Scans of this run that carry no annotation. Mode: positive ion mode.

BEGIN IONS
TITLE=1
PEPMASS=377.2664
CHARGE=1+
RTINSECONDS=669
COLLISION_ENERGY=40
62.982 25
64.978 26
69.070 16
90.977 40
91.055 15
98.975 22
164.930 209
197.883 18
290.961 72
300.963 95
308.919 14
308.932 23
308.972 220
309.974 16
326.982 47
345.141 19
377.265 999
END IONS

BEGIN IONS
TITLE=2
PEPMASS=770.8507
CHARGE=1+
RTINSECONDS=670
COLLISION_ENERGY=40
57.071 23
60.082 42
67.055 27
68.083 13
71.073 19
81.071 30
86.097 235
90.977 103
93.070 19
95.086 31
98.985 26
104.948 17
109.101 26
125.000 199
158.964 49
184.074 999
185.077 82
186.078 18
217.081 128
226.952 82
300.970 34
334.202 16
362.925 54
408.075 17
430.914 42
544.718 15
567.529 16
677.899 15
END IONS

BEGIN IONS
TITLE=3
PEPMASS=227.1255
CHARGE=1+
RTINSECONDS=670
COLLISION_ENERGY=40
90.977 999
158.964 181
227.124 32
END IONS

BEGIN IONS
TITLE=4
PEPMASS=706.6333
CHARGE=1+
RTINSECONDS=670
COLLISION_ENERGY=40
184.074 39
300.961 68
639.490 17
678.677 16
706.635 999
END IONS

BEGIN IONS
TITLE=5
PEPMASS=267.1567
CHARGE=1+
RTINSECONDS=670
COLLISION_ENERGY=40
57.070 23
62.982 41
64.978 19
129.095 20
136.061 33
157.135 21
267.156 999
END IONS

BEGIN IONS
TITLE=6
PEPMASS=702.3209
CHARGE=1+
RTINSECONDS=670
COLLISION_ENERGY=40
84.034 166
90.977 999
96.901 165
102.091 169
158.965 501
226.951 857
300.944 701
300.987 546
362.927 641
386.023 170
702.314 628
END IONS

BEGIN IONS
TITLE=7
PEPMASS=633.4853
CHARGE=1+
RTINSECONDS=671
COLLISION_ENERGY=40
67.055 351
78.920 298
79.055 314
81.070 567
83.086 365
86.872 309
93.070 390
200.765 305
273.107 337
300.972 999
336.387 465
476.907 359
513.780 327
625.360 343
END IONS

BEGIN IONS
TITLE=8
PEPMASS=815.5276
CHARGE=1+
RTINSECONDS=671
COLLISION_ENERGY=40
60.081 37
61.029 13
67.055 20
69.034 12
71.073 20
73.029 14
79.055 16
81.071 24
85.029 15
86.097 215
87.100 22
91.054 13
93.070 19
95.086 18
97.028 15
98.984 20
104.107 19
105.070 12
125.000 189
133.101 10
184.073 999
185.077 131
243.083 11
300.959 42
521.306 21
535.281 26
815.525 251
END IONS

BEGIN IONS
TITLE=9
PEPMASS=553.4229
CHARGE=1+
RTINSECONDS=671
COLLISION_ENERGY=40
57.070 27
73.879 19
90.977 28
237.079 20
277.995 21
300.953 59
328.081 35
329.083 30
417.294 27
497.268 47
521.396 77
553.423 999
END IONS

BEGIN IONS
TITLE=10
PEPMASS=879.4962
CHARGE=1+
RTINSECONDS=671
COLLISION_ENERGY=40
67.055 11
81.070 10
124.938 57
142.948 22
265.010 12
268.980 59
286.990 999
287.993 14
300.966 22
305.001 32
437.203 27
461.204 58
623.258 10
879.498 375
END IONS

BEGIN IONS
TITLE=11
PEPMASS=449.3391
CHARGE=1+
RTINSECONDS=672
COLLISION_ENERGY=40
90.977 118
123.044 24
131.013 20
158.964 31
300.961 177
313.210 29
363.028 22
417.336 23
449.343 999
END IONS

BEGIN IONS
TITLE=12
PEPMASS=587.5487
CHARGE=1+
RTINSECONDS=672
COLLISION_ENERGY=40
300.953 7
587.549 999
END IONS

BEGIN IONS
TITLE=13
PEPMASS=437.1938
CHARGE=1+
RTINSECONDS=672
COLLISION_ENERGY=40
50.988 7
51.925 7
62.982 8
90.977 34
214.097 32
214.122 109
229.193 9
300.965 40
301.211 90
303.118 11
369.197 15
437.191 999
END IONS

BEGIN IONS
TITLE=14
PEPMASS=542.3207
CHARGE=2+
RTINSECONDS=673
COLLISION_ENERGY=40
81.070 57
86.097 169
90.977 51
93.070 22
95.086 58
104.107 999
114.633 23
135.003 108
146.982 243
200.953 40
213.493 30
213.525 55
213.563 188
213.603 51
221.660 48
221.683 43
270.977 62
283.263 41
300.940 25
300.981 41
336.929 25
337.273 84
337.931 33
483.248 504
524.525 29
542.321 836
738.540 28
1062.650 54
END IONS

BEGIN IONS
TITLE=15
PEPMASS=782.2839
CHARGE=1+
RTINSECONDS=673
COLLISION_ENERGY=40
60.082 35
71.074 26
81.070 12
86.097 243
95.086 13
98.984 23
104.107 16
125.000 172
146.982 64
184.073 999
185.077 31
599.502 28
723.493 36
END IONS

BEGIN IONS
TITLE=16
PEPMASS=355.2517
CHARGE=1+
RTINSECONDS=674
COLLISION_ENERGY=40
56.964 123
56.968 42
71.950 17
71.955 14
73.045 98
73.050 85
90.980 11
91.054 57
91.061 105
216.068 47
268.979 74
285.010 144
286.011 22
323.226 270
324.230 23
341.236 999
342.240 95
END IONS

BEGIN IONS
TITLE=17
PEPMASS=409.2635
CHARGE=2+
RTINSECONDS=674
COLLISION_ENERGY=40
61.029 61
67.055 112
69.071 55
73.029 54
81.070 140
85.029 84
90.977 594
91.039 61
93.070 52
95.086 121
97.029 73
98.976 76
109.101 52
158.964 129
158.997 47
204.957 97
226.952 166
272.945 250
278.147 46
300.958 73
319.195 999
320.198 150
337.205 639
337.273 100
338.208 122
351.221 99
409.261 805
499.328 171
END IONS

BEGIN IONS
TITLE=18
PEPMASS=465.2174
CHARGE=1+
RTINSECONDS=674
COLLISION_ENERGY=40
90.977 360
158.964 34
300.978 23
329.242 999
330.246 68
397.230 182
398.234 10
465.221 41
END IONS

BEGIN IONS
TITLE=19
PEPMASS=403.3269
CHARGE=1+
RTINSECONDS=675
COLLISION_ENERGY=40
58.999 17
77.009 49
90.977 33
95.020 10
220.936 11
300.953 22
305.233 16
307.249 86
308.253 10
321.229 11
323.244 47
325.259 85
326.262 14
334.915 13
341.254 20
343.270 552
344.272 95
357.208 13
357.285 67
358.288 12
361.280 999
362.283 164
366.285 13
375.295 105
376.298 22
384.294 16
END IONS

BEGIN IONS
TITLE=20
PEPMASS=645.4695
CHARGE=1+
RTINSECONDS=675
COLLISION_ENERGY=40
57.070 14
67.055 22
69.070 15
71.086 16
81.070 29
95.086 21
122.978 14
270.734 11
300.942 44
300.986 40
303.844 13
333.202 29
459.258 13
645.465 999
END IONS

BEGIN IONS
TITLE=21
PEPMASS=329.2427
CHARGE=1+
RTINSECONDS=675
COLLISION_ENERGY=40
214.794 32
297.046 5
300.959 9
329.243 999
END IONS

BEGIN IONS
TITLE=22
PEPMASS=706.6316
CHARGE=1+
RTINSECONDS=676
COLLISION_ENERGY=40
86.097 21
125.000 14
125.032 6
184.074 84
300.954 40
403.294 8
433.302 7
639.495 11
706.633 999
END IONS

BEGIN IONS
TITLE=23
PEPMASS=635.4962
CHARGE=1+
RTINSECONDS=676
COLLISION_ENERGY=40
55.055 19
67.055 47
69.070 22
81.070 38
90.977 91
95.086 34
109.101 20
127.944 14
158.964 56
219.177 14
226.952 82
300.974 46
329.242 999
330.246 73
337.273 45
338.278 58
362.926 30
413.961 15
635.495 235
END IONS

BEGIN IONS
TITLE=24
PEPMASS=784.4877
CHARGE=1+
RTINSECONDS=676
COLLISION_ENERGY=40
60.082 32
71.074 21
86.097 208
98.985 19
104.107 14
124.938 48
125.000 180
146.982 12
184.073 999
185.077 40
186.078 13
300.960 10
461.204 91
784.480 39
END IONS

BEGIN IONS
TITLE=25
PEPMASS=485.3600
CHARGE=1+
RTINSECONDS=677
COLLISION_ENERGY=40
53.927 25
64.978 59
90.977 34
157.996 13
165.162 11
213.855 28
213.895 88
213.931 19
283.979 14
300.966 27
314.968 12
417.225 35
437.447 13
439.235 15
453.183 15
457.250 49
458.256 16
467.351 57
471.192 15
485.360 999
END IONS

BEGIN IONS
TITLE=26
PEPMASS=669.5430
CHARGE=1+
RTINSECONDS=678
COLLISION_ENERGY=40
57.071 129
57.998 95
60.045 484
81.070 123
90.977 988
158.965 252
217.143 89
226.951 493
264.269 116
282.278 108
283.283 196
300.294 112
300.971 758
318.304 106
329.242 900
330.247 155
391.376 95
397.230 238
465.217 999
466.220 260
651.650 565
END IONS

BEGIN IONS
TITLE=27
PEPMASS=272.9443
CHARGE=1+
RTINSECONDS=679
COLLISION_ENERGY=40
90.977 999
204.957 213
205.959 16
214.870 50
END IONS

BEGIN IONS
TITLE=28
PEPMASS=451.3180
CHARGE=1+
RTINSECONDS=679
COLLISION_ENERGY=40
64.978 18
90.977 15
178.958 6
188.045 85
189.051 7
246.946 24
297.116 7
300.981 21
451.316 999
END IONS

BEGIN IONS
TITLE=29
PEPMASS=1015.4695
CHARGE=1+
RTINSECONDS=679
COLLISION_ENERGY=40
124.938 114
147.062 66
164.930 86
189.852 64
286.990 999
300.955 385
308.971 200
376.959 230
413.977 71
631.215 73
711.287 101
879.495 739
END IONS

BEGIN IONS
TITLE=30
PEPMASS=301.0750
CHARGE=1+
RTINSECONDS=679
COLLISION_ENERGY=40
186.914 18
227.053 19
245.079 60
283.283 69
284.991 24
301.078 999
END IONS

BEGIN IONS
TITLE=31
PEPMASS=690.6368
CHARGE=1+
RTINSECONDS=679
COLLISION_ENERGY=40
87.060 12
300.966 51
367.209 13
690.637 999
END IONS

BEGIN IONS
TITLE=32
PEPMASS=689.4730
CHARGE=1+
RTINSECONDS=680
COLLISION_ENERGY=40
56.008 29
67.055 36
199.077 38
241.112 63
300.947 148
300.990 71
541.431 38
684.623 44
689.470 999
END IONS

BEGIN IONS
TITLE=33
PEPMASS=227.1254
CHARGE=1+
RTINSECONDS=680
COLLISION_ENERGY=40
90.977 999
158.964 188
227.124 46
END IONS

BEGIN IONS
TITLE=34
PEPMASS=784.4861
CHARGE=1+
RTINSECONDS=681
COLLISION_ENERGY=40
60.082 40
71.074 22
86.097 232
87.100 11
98.984 20
104.107 16
124.938 353
125.000 186
142.948 89
146.982 15
176.993 20
180.964 12
184.073 999
185.077 42
186.078 16
198.975 30
300.964 30
346.271 16
430.210 28
448.219 22
461.204 787
462.208 45
479.211 15
784.480 448
END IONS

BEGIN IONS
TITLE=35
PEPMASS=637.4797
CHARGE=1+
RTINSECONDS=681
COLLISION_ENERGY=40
128.009 11
128.063 10
215.969 109
218.163 11
300.960 33
637.481 999
END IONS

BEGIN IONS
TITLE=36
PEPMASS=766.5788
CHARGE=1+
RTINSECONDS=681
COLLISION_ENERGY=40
71.086 11
83.087 13
120.966 16
126.901 11
146.983 16
210.945 14
300.952 54
341.305 17
461.265 102
484.326 29
616.043 11
718.681 13
766.581 999
END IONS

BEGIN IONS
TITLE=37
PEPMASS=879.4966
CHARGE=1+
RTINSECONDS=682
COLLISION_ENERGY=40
81.070 12
124.937 57
142.948 29
268.979 63
286.990 999
287.993 12
300.962 15
305.000 42
437.204 30
461.203 51
879.497 394
END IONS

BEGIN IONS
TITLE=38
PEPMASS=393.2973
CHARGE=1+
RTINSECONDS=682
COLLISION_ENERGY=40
281.172 12
300.968 23
393.298 999
END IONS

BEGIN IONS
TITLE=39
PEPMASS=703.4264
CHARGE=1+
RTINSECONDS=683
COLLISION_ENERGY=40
86.097 40
90.977 38
102.898 19
118.897 20
121.878 20
125.000 34
184.074 104
226.953 28
231.844 21
274.032 17
300.924 30
300.983 57
362.924 21
452.387 20
604.305 19
703.422 999
END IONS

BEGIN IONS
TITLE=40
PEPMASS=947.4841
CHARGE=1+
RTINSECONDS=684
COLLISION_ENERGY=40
67.055 72
81.070 39
95.086 49
124.937 74
164.930 40
214.159 111
214.184 281
222.110 25
228.933 30
252.996 25
268.980 62
286.954 39
286.991 999
287.019 16
295.319 27
300.976 70
301.208 25
305.001 46
308.971 68
354.965 71
437.204 103
461.204 80
478.582 25
873.619 28
879.498 643
880.500 57
901.458 45
947.473 61
END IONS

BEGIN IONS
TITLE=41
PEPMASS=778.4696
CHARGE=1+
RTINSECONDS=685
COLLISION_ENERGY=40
56.966 50
81.071 46
86.097 211
102.926 51
118.921 93
125.000 125
136.931 838
146.982 118
154.942 859
172.953 437
184.074 659
190.963 53
192.958 187
210.968 524
228.979 334
300.956 168
319.195 354
337.205 237
399.162 60
424.192 54
442.203 87
455.187 574
473.198 999
474.201 63
487.218 81
711.581 45
719.460 58
778.466 412
END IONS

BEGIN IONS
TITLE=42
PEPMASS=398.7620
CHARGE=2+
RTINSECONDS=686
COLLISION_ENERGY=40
56.966 138
57.071 52
64.978 73
71.074 58
71.086 31
86.097 423
95.086 40
125.000 150
163.016 173
184.074 68
194.936 53
262.923 95
300.954 42
313.205 91
319.195 999
320.198 179
337.205 663
338.207 121
351.220 84
352.276 73
353.275 38
360.221 32
370.289 77
371.285 38
419.256 51
478.329 764
479.333 201
502.328 39
END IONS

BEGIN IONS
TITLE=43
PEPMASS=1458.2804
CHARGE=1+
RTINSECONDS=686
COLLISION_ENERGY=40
300.967 880
587.550 999
588.552 495
615.126 122
710.243 162
734.551 113
893.710 647
894.725 786
END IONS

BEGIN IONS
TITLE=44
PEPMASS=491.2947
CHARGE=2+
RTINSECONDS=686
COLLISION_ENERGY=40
69.071 60
81.070 75
83.086 41
85.029 59
90.977 59
91.039 45
95.086 68
97.029 52
98.976 103
109.102 46
110.976 60
158.997 78
170.997 85
189.007 44
201.008 41
219.052 49
300.973 50
319.194 232
321.210 71
337.205 151
339.221 83
350.167 356
350.669 88
351.175 245
351.677 71
355.259 169
423.247 36
491.295 999
END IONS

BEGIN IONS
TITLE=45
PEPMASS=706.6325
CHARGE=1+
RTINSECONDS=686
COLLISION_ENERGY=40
62.952 8
75.949 10
86.097 12
105.999 11
125.000 13
184.074 27
269.947 11
300.957 67
468.086 9
559.156 11
706.634 999
END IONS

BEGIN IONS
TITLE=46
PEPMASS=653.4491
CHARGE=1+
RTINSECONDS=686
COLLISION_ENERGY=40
127.036 55
213.925 78
213.945 999
300.971 248
317.175 84
567.923 70
620.195 56
END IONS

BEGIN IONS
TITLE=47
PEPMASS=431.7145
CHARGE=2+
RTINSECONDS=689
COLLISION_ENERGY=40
84.962 70
136.934 119
154.945 111
172.053 35
172.956 55
192.889 37
192.961 33
210.968 69
228.978 37
258.590 38
306.279 65
319.194 182
332.226 44
337.205 107
350.237 102
362.236 133
408.712 999
409.213 409
409.714 60
417.718 51
422.709 127
423.212 63
424.192 135
431.715 439
442.203 72
455.185 67
473.126 34
473.197 123
END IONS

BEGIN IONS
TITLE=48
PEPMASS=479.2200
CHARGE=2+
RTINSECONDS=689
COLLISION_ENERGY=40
67.054 33
81.069 49
86.096 213
87.099 57
95.085 46
125.000 85
136.931 62
154.942 66
163.016 108
192.889 61
210.899 56
216.853 38
298.983 48
300.084 78
309.089 120
313.205 68
316.098 34
316.995 45
319.194 98
337.205 67
400.947 64
420.259 41
449.129 35
456.217 999
456.719 397
457.222 66
473.128 71
575.506 49
END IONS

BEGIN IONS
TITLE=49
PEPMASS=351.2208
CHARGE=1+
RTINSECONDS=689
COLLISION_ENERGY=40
56.966 157
71.953 41
84.960 37
90.977 580
97.968 25
110.976 53
128.986 35
132.928 16
158.927 26
160.924 36
178.934 16
188.919 27
206.929 59
214.919 16
218.868 20
220.934 108
224.939 33
232.928 40
250.939 18
282.905 329
300.916 71
300.970 33
319.194 999
320.198 120
336.887 31
337.205 734
338.205 78
351.216 88
END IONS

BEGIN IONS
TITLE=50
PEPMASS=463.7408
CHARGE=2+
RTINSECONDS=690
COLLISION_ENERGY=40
67.055 189
81.070 214
86.097 599
95.086 183
125.000 220
163.016 202
236.915 149
292.905 133
300.974 128
309.624 148
310.915 489
313.204 211
319.194 189
328.926 212
351.978 139
369.989 196
425.152 570
433.307 177
440.737 329
441.239 156
443.163 718
449.146 138
463.741 999
478.329 171
502.329 728
503.332 163
575.504 302
576.505 118
END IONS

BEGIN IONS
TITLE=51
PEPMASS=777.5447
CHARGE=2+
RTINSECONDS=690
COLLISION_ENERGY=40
118.921 45
125.000 62
136.931 396
154.942 297
163.016 46
172.953 117
180.957 37
184.074 101
192.958 111
210.968 246
228.979 141
300.967 30
306.279 45
319.195 256
337.205 180
399.161 64
424.191 50
442.203 73
455.187 371
473.198 999
478.330 92
487.214 71
502.330 128
649.422 53
649.924 38
777.545 545
1052.758 36
1076.756 35
END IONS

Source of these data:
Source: Triticum aestivum
Instrument: Thermo Q Exactive HF-X Orbitrap
This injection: material: grain; strain: Zhoumai 22; extract: 80% methanol; method: positive polarity, C18; cultivar: ZM22; sample source: wheat grains
Title: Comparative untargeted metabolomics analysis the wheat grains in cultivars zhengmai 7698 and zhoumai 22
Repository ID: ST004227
